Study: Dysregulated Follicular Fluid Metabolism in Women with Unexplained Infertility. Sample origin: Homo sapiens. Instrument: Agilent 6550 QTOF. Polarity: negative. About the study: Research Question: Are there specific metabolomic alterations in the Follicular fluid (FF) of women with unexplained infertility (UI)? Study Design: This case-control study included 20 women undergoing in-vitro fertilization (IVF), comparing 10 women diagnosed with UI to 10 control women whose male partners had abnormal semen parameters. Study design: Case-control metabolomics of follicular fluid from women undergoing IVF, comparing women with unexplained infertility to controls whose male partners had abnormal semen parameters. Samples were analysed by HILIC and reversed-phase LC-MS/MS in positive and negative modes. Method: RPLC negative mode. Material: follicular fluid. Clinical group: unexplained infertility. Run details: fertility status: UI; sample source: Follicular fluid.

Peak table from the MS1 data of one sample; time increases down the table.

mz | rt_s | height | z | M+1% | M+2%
218.9291 | 1263 | 6.3e2 | - | - | -
224.9944 | 1263 | 3.6e2 | - | - | -
242.9856 | 1264 | 6.7e2 | - | - | -
198.9525 | 1264 | 6.5e2 | - | - | -
200.9200 | 1264 | 6.1e2 | - | - | -
332.9134 | 1264 | 5.6e2 | - | - | -
205.8364 | 1264 | 5.1e2 | - | - | -
168.9483 | 1264 | 4.6e2 | - | - | -
190.8872 | 1264 | 3.2e2 | - | - | -
168.8343 | 1265 | 1.1e3 | - | - | -
202.8024 | 1265 | 5.0e2 | - | - | -
170.9445 | 1265 | 4.4e2 | - | - | -
268.9120 | 1265 | 3.9e2 | - | - | -
270.8608 | 1265 | 3.2e2 | - | - | -
254.9849 | 1266 | 6.7e2 | - | - | -
177.8440 | 1266 | 3.5e2 | - | - | -
182.9539 | 1267 | 4.3e2 | - | - | -
136.8625 | 1268 | 5.0e2 | - | - | -
115.9203 | 1268 | 3.4e2 | - | - | -
168.8355 | 1269 | 8.4e2 | - | - | -
140.9166 | 1269 | 6.4e2 | - | - | -
157.9064 | 1269 | 6.3e2 | - | - | -
220.9238 | 1269 | 4.0e2 | - | - | -
186.8723 | 1269 | 3.6e2 | - | - | -
220.9844 | 1270 | 4.5e2 | - | - | -
272.9046 | 1270 | 4.4e2 | - | - | -
308.9975 | 1270 | 3.9e2 | - | - | -
148.8911 | 1270 | 3.3e2 | - | - | -
214.9248 | 1270 | 3.3e2 | - | - | -
266.9848 | 1270 | 2.7e2 | - | - | -
160.9150 | 1272 | 6.3e2 | - | - | -
228.9902 | 1272 | 5.0e2 | - | - | -
179.8403 | 1272 | 4.2e2 | - | - | -
310.8805 | 1276 | 7.0e2 | - | - | -
112.9040 | 1276 | 5.4e2 | - | - | -
264.9889 | 1276 | 4.7e2 | - | - | -
258.8163 | 1277 | 5.2e2 | - | - | -
408.9011 | 1277 | 4.4e2 | - | - | -
268.7998 | 1277 | 3.2e2 | - | - | -
162.9986 | 1277 | 3.1e2 | - | - | -
217.8470 | 1278 | 6.0e2 | - | - | -
130.9910 | 1278 | 5.0e2 | - | - | -
256.8233 | 1278 | 4.9e2 | - | - | -
118.0250 | 1279 | 3.3e2 | - | - | -
154.9891 | 1279 | 3.1e2 | - | - | -
254.7689 | 1281 | 4.3e2 | - | - | -
158.9509 | 1281 | 3.9e2 | - | - | -
268.9103 | 1281 | 3.6e2 | - | - | -
348.8858 | 1282 | 6.1e2 | - | - | -
250.9014 | 1282 | 3.4e2 | - | - | -
192.9882 | 1284 | 6.8e2 | - | - | -
176.9171 | 1284 | 3.9e2 | - | - | -
232.9846 | 1286 | 4.3e2 | - | - | -
164.9257 | 1286 | 3.9e2 | - | - | -
292.9854 | 1286 | 3.3e2 | - | - | -
232.9206 | 1287 | 9.0e2 | - | - | -
220.9260 | 1287 | 4.8e2 | - | - | -
228.8579 | 1287 | 3.4e2 | - | - | -
180.9877 | 1288 | 7.2e2 | - | - | -
266.9850 | 1288 | 7.2e2 | - | - | -
258.8196 | 1288 | 6.0e2 | - | - | -
222.8404 | 1288 | 5.4e2 | - | - | -
272.9014 | 1288 | 4.4e2 | - | - | -
179.8406 | 1288 | 4.2e2 | - | - | -
182.9542 | 1288 | 3.9e2 | - | - | -
134.8653 | 1289 | 1.5e3 | - | - | -
242.9844 | 1289 | 5.6e2 | - | - | -
170.9856 | 1290 | 5.2e2 | - | - | -
146.9858 | 1290 | 3.2e2 | - | - | -
202.8261 | 1290 | 2.5e2 | - | - | -
171.0177 | 1292 | 3.9e2 | - | - | -
133.8863 | 1292 | 3.6e2 | - | - | -
228.9866 | 1292 | 3.4e2 | - | - | -
282.9807 | 1292 | 3.3e2 | - | - | -
260.7832 | 1293 | 4.5e2 | - | - | -
212.8930 | 1293 | 4.5e2 | - | - | -
125.8725 | 1293 | 4.0e2 | - | - | -
141.8670 | 1293 | 3.7e2 | - | - | -
112.9851 | 1293 | 2.9e2 | - | - | -
134.9165 | 1295 | 7.2e2 | - | - | -
258.9172 | 1295 | 3.7e2 | - | - | -
136.8626 | 1296 | 7.1e2 | - | - | -
168.9477 | 1296 | 5.5e2 | - | - | -
200.9196 | 1296 | 5.4e2 | - | - | -
118.0283 | 1296 | 5.4e2 | - | - | -
286.9117 | 1296 | 3.1e2 | - | - | -
194.9872 | 1296 | 2.8e2 | - | - | -
332.9173 | 1297 | 6.3e2 | - | - | -
168.8341 | 1298 | 1.2e3 | - | - | -
234.9296 | 1298 | 1.2e3 | - | - | -
222.8401 | 1298 | 5.0e2 | - | - | -
144.9454 | 1299 | 4.5e2 | - | - | -
218.9297 | 1299 | 4.5e2 | - | - | -
175.8384 | 1300 | 5.0e2 | - | - | -
170.9873 | 1301 | 5.2e2 | - | - | -
228.9909 | 1301 | 3.5e2 | - | - | -
180.9870 | 1302 | 6.6e2 | - | - | -
165.8332 | 1302 | 4.7e2 | - | - | -
280.9822 | 1303 | 6.0e2 | - | - | -
186.8715 | 1303 | 4.5e2 | - | - | -
190.8877 | 1303 | 3.4e2 | - | - | -
266.7989 | 1303 | 3.0e2 | - | - | -
162.9998 | 1307 | 5.1e2 | - | - | -
253.8253 | 1307 | 4.6e2 | - | - | -
299.0161 | 1307 | 4.2e2 | - | - | -
190.8924 | 1307 | 3.6e2 | - | - | -
258.9996 | 1307 | 2.9e2 | - | - | -
254.9878 | 1308 | 3.2e2 | - | - | -
162.9950 | 1309 | 3.6e2 | - | - | -
152.9771 | 1309 | 2.7e2 | - | - | -
232.9844 | 1310 | 4.0e2 | - | - | -
230.9029 | 1311 | 5.9e2 | - | - | -
258.7640 | 1311 | 4.7e2 | - | - | -
170.9437 | 1311 | 3.6e2 | - | - | -
268.9116 | 1312 | 4.6e2 | - | - | -
133.8861 | 1312 | 3.8e2 | - | - | -
348.8875 | 1313 | 8.0e2 | - | - | -
176.9164 | 1313 | 4.1e2 | - | - | -
261.8129 | 1314 | 4.6e2 | - | - | -
192.8832 | 1315 | 8.2e2 | - | - | -
256.7670 | 1315 | 7.6e2 | - | - | -
264.7812 | 1315 | 6.1e2 | - | - | -
236.9932 | 1315 | 4.7e2 | - | - | -
220.9275 | 1316 | 5.6e2 | - | - | -
260.7864 | 1316 | 4.8e2 | - | - | -
180.8572 | 1316 | 3.8e2 | - | - | -
310.9124 | 1318 | 3.7e2 | - | - | -
202.9929 | 1318 | 3.3e2 | - | - | -
220.9851 | 1318 | 3.3e2 | - | - | -
158.9496 | 1318 | 2.9e2 | - | - | -
242.9870 | 1320 | 5.8e2 | - | - | -
172.9561 | 1321 | 7.5e2 | - | - | -
254.9853 | 1321 | 4.8e2 | - | - | -
256.8208 | 1321 | 4.6e2 | - | - | -
268.8000 | 1323 | 4.6e2 | - | - | -
266.9892 | 1323 | 3.9e2 | - | - | -
280.9839 | 1323 | 3.9e2 | - | - | -
134.8661 | 1324 | 1.3e3 | - | - | -
407.8981 | 1324 | 4.3e2 | - | - | -
128.9956 | 1324 | 3.9e2 | - | - | -
180.9890 | 1325 | 7.6e2 | - | - | -
115.9190 | 1325 | 5.1e2 | - | - | -
266.7950 | 1325 | 4.0e2 | - | - | -
112.9047 | 1326 | 5.1e2 | - | - | -
125.8719 | 1326 | 4.5e2 | - | - | -
204.8233 | 1327 | 4.7e2 | - | - | -
264.9899 | 1327 | 4.7e2 | - | - | -
234.9303 | 1329 | 1.3e3 | - | - | -
232.9204 | 1329 | 9.3e2 | - | - | -
135.8933 | 1329 | 6.5e2 | - | - | -
268.9140 | 1329 | 5.6e2 | - | - | -
254.9381 | 1329 | 4.6e2 | - | - | -
252.9402 | 1329 | 4.5e2 | - | - | -
299.8186 | 1329 | 3.2e2 | - | - | -
154.9571 | 1330 | 6.1e2 | - | - | -
178.9940 | 1330 | 3.3e2 | - | - | -
162.0166 | 1331 | 6.8e2 | - | - | -
258.8186 | 1331 | 6.4e2 | - | - | -
154.9481 | 1332 | 8.6e2 | - | - | -
170.9872 | 1332 | 5.9e2 | - | - | -
226.9924 | 1332 | 4.3e2 | - | - | -
222.8384 | 1332 | 2.8e2 | - | - | -
314.9864 | 1333 | 3.4e2 | - | - | -
200.9208 | 1334 | 4.8e2 | - | - | -
126.9031 | 1334 | 4.5e2 | - | - | -
224.9961 | 1334 | 3.9e2 | - | - | -
331.9187 | 1337 | 5.5e2 | - | - | -
310.9144 | 1337 | 3.8e2 | - | - | -
268.9104 | 1338 | 6.1e2 | - | - | -
256.7627 | 1338 | 5.5e2 | - | - | -
136.8620 | 1338 | 5.4e2 | - | - | -
261.8133 | 1338 | 4.0e2 | - | - | -
297.8197 | 1338 | 3.5e2 | - | - | -
157.9062 | 1339 | 6.5e2 | - | - | -
216.9889 | 1339 | 5.1e2 | - | - | -
228.8568 | 1339 | 3.5e2 | - | - | -
168.9477 | 1341 | 5.1e2 | - | - | -
180.8579 | 1341 | 4.2e2 | - | - | -
222.8419 | 1342 | 5.0e2 | - | - | -
268.7996 | 1342 | 4.4e2 | - | - | -
186.8701 | 1342 | 3.7e2 | - | - | -
198.9989 | 1342 | 2.9e2 | - | - | -
282.9782 | 1343 | 3.6e2 | - | - | -
172.9555 | 1344 | 6.5e2 | - | - | -
272.9052 | 1344 | 4.4e2 | - | - | -
330.9820 | 1344 | 3.5e2 | - | - | -
254.9385 | 1345 | 5.8e2 | - | - | -
220.9829 | 1345 | 5.0e2 | - | - | -
258.7632 | 1345 | 4.0e2 | - | - | -
253.8243 | 1346 | 4.6e2 | - | - | -
264.7827 | 1346 | 4.6e2 | - | - | -
173.8405 | 1347 | 7.1e2 | - | - | -
226.9939 | 1347 | 3.8e2 | - | - | -
218.9297 | 1348 | 6.1e2 | - | - | -
348.8819 | 1348 | 5.3e2 | - | - | -
130.9919 | 1348 | 4.8e2 | - | - | -
182.9528 | 1348 | 4.5e2 | - | - | -
222.8404 | 1349 | 5.2e2 | - | - | -
216.9217 | 1349 | 4.0e2 | - | - | -
246.9986 | 1349 | 3.9e2 | - | - | -
